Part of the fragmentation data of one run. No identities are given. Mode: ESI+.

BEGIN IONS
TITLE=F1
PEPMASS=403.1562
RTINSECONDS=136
134.9653 56
288.9951 72
291.0485 56
303.0627 64
343.0131 53
349.2054 49
359.1394 48
380.2033 44
401.2382 46
403.1554 999
END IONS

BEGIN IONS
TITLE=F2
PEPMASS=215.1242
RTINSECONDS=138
174.9419 999
END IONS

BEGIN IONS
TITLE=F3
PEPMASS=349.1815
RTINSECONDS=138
101.0714 102
115.0914 115
217.1149 64
252.1581 52
300.8595 56
312.1600 92
314.1470 97
334.1675 86
344.0116 96
349.1812 999
END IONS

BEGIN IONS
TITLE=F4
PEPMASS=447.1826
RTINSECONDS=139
132.1024 143
176.0988 117
269.1129 66
279.1235 106
282.0361 74
314.8144 51
445.0991 114
445.1494 243
445.5032 37
447.1837 999
END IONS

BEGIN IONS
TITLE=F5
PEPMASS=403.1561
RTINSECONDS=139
187.1040 60
292.0616 46
295.1389 60
345.1732 55
359.2276 84
387.1772 63
391.0646 35
403.1555 999
END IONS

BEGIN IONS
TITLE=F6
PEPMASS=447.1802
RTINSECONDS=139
106.0438 77
107.0539 134
153.0900 107
243.0667 110
288.1678 157
299.2164 87
314.1909 84
427.0410 98
445.1587 93
447.1788 999
END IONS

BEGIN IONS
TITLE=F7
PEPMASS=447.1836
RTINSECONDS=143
155.0887 147
235.1156 116
257.0924 118
296.1570 136
321.1630 98
375.2210 91
392.3636 85
395.2312 120
438.7324 127
447.1811 999
END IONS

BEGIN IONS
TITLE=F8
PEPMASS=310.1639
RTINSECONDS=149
101.1049 102
104.0169 108
104.0534 596
217.1295 297
226.1208 102
228.0987 106
229.1067 104
244.1241 172
244.1652 999
310.1605 108
END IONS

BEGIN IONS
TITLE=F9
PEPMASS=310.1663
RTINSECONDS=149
104.0508 999
105.0553 93
106.0525 92
129.1001 66
147.1122 64
217.1321 84
226.1208 54
244.1619 643
245.1574 56
310.1691 53
END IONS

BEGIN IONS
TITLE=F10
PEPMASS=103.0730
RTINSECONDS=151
102.0866 151
103.0570 148
103.0740 999
END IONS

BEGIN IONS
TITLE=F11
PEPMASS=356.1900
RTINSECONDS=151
131.0686 71
144.0374 102
206.0613 69
213.1608 129
244.1176 66
271.1344 53
295.1001 66
313.0126 68
338.1252 58
356.1933 999
END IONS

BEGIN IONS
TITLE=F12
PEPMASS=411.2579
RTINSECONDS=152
162.0467 185
169.1274 269
169.1465 272
195.1225 509
215.1366 999
216.1317 171
298.1780 516
340.2098 214
409.7256 243
411.2529 890
END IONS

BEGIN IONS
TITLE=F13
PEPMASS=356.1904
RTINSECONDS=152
85.0459 124
170.0536 119
219.0247 73
223.0511 170
227.9992 149
244.1544 135
271.1422 194
356.1900 999
END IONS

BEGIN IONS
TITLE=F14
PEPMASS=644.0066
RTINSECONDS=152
212.0815 647
226.1180 632
314.1694 852
315.1681 808
397.1695 999
406.0732 691
543.2383 764
605.7896 588
608.2071 705
640.3030 734
END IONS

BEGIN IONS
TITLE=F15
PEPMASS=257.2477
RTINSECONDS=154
89.0594 999
177.1677 426
255.2372 481
END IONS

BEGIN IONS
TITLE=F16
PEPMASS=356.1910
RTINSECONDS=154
84.0429 171
111.0741 118
164.1015 138
182.9811 121
246.1023 80
253.0341 162
271.1348 256
356.1928 999
END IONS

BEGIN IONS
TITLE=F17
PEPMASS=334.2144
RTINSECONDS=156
136.0598 178
164.1057 507
165.1044 132
209.1261 325
210.1246 119
215.1270 999
216.1391 201
249.1578 373
250.1639 165
314.1218 113
END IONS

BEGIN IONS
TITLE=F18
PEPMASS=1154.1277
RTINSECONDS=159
227.1594 53
606.5786 57
705.1176 89
834.1705 60
870.3818 57
943.7746 57
943.9954 999
944.2394 98
944.9859 142
985.0292 60
END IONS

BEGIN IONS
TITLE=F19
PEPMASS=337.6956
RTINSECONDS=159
86.0980 307
185.1591 999
186.1611 307
213.1581 561
235.1338 193
252.0338 202
263.0711 210
292.1352 206
333.2058 197
334.1745 267
END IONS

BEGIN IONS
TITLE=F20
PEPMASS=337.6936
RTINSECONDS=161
104.0499 277
116.9801 272
185.1622 529
186.1669 999
191.0928 321
214.1636 287
227.1102 366
237.1216 317
316.1364 282
320.1518 509
END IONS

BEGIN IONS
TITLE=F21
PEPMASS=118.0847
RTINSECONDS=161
117.0904 177
118.0835 999
END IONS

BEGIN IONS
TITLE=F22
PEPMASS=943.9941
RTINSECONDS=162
363.1377 90
437.1438 92
452.1331 86
477.0401 104
643.0645 97
832.7418 88
862.9128 97
873.1941 81
922.0163 76
943.9848 999
END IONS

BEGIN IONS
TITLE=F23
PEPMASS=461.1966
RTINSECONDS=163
116.0709 415
126.0581 449
150.0567 999
196.9494 415
229.1504 542
249.0971 415
296.1617 440
356.1921 457
363.1802 584
364.1859 627
END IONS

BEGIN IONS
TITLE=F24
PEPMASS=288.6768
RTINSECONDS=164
110.0695 999
116.0683 805
117.0651 108
178.1325 172
206.0544 90
206.1248 66
209.8937 95
223.1530 517
251.1512 552
252.1507 187
END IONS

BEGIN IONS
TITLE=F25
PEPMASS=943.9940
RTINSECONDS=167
237.1366 103
245.0701 112
269.1148 121
324.0858 142
389.1167 105
540.1740 126
610.2614 110
673.1958 110
902.0391 130
943.9941 999
END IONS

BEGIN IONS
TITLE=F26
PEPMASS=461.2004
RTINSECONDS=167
110.0731 186
169.1310 329
197.1218 161
251.1523 268
263.1417 424
264.1481 159
360.2016 309
405.2296 172
459.2660 887
461.1981 999
END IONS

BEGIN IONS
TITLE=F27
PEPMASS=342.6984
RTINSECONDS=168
133.0551 132
213.0838 552
214.1009 139
215.1340 148
230.1039 202
231.1146 110
243.1329 999
264.2135 108
314.1071 103
314.2113 115
END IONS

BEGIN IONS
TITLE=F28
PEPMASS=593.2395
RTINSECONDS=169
112.0579 40
249.0885 47
286.8953 50
299.1219 41
315.1399 41
319.1369 36
342.2486 36
466.1970 33
591.3361 36
593.2416 999
END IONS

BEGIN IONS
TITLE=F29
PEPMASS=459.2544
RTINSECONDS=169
150.0566 327
169.1413 344
198.1318 288
229.1170 260
263.0807 248
263.1359 773
339.2077 254
360.1812 310
361.1920 666
459.2510 999
END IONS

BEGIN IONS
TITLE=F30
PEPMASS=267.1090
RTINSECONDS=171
179.1014 82
217.0400 84
267.1081 999
END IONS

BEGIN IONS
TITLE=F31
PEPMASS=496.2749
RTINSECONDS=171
91.0482 194
266.1111 308
328.2269 366
339.2255 208
341.1500 211
351.2011 802
379.1980 369
380.1952 180
478.2536 203
496.2704 999
END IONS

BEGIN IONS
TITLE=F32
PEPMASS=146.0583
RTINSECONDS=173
91.0515 94
103.9993 75
118.0604 114
122.0097 109
146.0567 999
END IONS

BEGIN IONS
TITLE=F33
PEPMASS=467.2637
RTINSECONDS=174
165.0163 107
223.1034 72
287.0024 124
287.0719 89
297.1455 126
298.1293 87
320.0831 87
382.2106 266
462.0096 70
467.2614 999
END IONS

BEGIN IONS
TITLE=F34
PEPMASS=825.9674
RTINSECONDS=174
175.0208 203
245.8926 272
271.1418 218
337.9066 174
488.0153 207
496.0159 182
588.9388 167
662.7245 171
693.9896 233
825.9665 999
END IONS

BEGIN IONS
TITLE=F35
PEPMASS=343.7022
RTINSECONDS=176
112.0856 75
120.0781 55
169.1059 150
197.1057 95
214.1268 197
229.1045 46
229.1521 999
230.1552 88
311.1780 90
317.1931 75
END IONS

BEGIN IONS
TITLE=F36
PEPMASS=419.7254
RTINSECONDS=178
183.1499 87
213.0827 75
217.1302 174
230.1116 999
231.1156 76
245.1235 112
252.1282 111
337.2245 74
365.2193 119
366.2139 73
END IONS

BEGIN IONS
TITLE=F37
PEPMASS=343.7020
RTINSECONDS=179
120.0808 23
169.1067 63
183.1491 32
186.1305 32
197.1039 23
214.1297 86
229.1523 999
230.1564 142
278.1543 62
311.1832 37
END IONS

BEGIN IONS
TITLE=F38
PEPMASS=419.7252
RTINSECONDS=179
183.1505 110
184.1504 89
217.1329 151
230.1098 999
231.1089 116
235.1429 72
240.1740 81
337.2224 119
365.2145 124
399.2040 126
END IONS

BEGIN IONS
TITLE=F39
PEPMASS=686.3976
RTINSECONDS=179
169.0968 106
197.0990 140
214.1244 176
245.1210 100
318.1622 101
385.8627 106
388.9263 109
413.2289 121
669.3601 117
686.4044 999
END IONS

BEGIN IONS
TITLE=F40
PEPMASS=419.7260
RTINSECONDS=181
183.1469 185
217.1294 166
230.1128 999
231.1057 142
252.1367 157
337.2382 91
342.1826 87
365.2154 131
392.2369 87
400.2173 157
END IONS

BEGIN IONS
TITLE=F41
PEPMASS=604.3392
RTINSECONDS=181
173.1295 195
225.0946 149
226.1149 209
248.1192 425
308.1908 130
340.1566 423
453.2506 193
537.3074 142
555.3090 999
556.3119 203
END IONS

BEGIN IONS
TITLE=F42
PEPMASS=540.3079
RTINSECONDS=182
169.1375 68
200.1386 277
215.1362 999
216.1374 65
228.1326 351
298.1720 54
308.1996 70
312.1880 68
316.1815 159
444.2474 63
END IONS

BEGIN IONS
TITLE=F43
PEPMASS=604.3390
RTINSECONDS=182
147.0762 155
173.1232 180
198.1117 140
226.1130 418
243.1098 125
248.1037 115
248.1287 323
340.1595 335
555.3114 999
556.3245 287
END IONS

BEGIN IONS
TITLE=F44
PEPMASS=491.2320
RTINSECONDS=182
116.0751 239
181.1057 196
229.0980 175
229.1516 394
245.1284 221
263.1467 150
298.1722 180
352.2099 178
376.1542 305
491.2279 999
END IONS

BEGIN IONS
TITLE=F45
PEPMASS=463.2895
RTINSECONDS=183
86.0942 559
106.0499 238
118.0846 999
129.0988 294
202.0909 241
207.0737 248
226.1158 949
231.1700 824
340.2101 248
342.2462 410
END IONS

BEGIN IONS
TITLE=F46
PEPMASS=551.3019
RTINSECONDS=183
200.1367 999
215.1333 134
228.1280 170
250.1091 119
253.1321 108
308.1985 111
326.2150 116
437.7257 136
453.9347 103
487.2660 232
END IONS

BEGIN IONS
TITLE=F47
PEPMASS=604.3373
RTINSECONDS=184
147.0705 296
198.0917 213
226.1287 332
248.1304 219
340.1599 224
341.1728 255
439.2340 188
453.2370 210
555.3174 999
556.3035 327
END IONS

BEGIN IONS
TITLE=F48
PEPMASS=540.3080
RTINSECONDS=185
200.1381 408
201.1417 59
215.1373 999
216.1387 54
228.1330 390
229.1387 43
308.1909 101
316.1829 133
535.3205 55
537.3033 60
END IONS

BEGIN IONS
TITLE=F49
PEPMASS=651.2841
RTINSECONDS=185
201.1000 205
226.1239 210
244.1257 308
261.0781 222
271.1820 225
298.1764 216
323.1747 213
358.1963 246
428.2155 216
651.2834 999
END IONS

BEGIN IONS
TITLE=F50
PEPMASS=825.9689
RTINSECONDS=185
245.8996 467
263.9052 201
327.1769 161
336.8886 173
363.1861 342
448.8691 181
722.2281 210
822.4031 234
824.4373 197
825.9615 999
END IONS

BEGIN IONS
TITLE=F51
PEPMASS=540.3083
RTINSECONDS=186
200.1402 296
215.1377 999
228.1320 440
310.6707 63
316.1842 175
318.1827 56
394.2637 51
427.2498 113
507.4819 62
536.3054 69
END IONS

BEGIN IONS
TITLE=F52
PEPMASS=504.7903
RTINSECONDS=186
212.0973 66
213.0853 80
214.1585 82
215.1332 67
226.1164 187
230.1114 999
231.1121 144
243.1308 60
307.1811 86
325.1834 92
END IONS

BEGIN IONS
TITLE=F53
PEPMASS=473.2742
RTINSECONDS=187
120.0782 426
129.1040 232
195.0972 240
217.1305 302
229.1564 999
231.1485 252
239.0512 201
245.1298 558
252.1458 240
332.1115 252
END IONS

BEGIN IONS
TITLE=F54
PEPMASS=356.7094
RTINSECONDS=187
102.0874 96
139.0442 63
158.9591 76
225.2066 85
229.1539 999
230.1530 140
240.1447 150
252.1325 65
291.1661 78
320.1715 113
END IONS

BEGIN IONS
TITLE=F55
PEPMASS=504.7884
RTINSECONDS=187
118.0882 66
163.0648 89
213.0816 71
214.1582 91
226.1158 121
230.1105 999
231.1147 113
318.1588 69
325.1797 69
329.1779 65
END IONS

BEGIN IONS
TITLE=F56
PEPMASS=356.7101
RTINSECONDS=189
86.0940 103
116.0705 96
229.1529 999
230.1572 210
240.1445 133
250.1556 94
295.1590 58
325.1626 57
333.6975 58
336.9989 59
END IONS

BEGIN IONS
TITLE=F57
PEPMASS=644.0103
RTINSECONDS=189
120.0836 313
218.1887 298
235.1267 313
314.1348 373
324.1796 298
428.1677 353
428.2166 535
430.2310 348
488.9612 298
644.0162 999
END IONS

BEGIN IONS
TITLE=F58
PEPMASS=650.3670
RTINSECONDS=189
226.1141 249
230.1142 999
235.1357 114
266.1195 253
283.2035 108
323.1718 153
329.1736 189
331.1510 178
611.3474 110
628.2946 128
END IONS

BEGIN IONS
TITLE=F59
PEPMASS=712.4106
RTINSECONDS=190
181.0946 249
200.1414 249
230.1253 306
240.1407 306
310.0390 244
344.1763 258
429.2409 244
519.2948 249
596.0853 240
712.4094 999
END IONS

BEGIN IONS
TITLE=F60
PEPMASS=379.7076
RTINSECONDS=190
102.0523 487
118.0845 999
171.1095 635
217.1292 487
227.1031 633
228.1054 294
229.1153 355
245.1262 622
268.1698 429
344.1815 808
END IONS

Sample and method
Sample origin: Staphylococcus aureus
Acquired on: maXis
Extract: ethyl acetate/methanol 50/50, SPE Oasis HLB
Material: bacterial isolate extract
Clinical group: atopic dermatitis
Data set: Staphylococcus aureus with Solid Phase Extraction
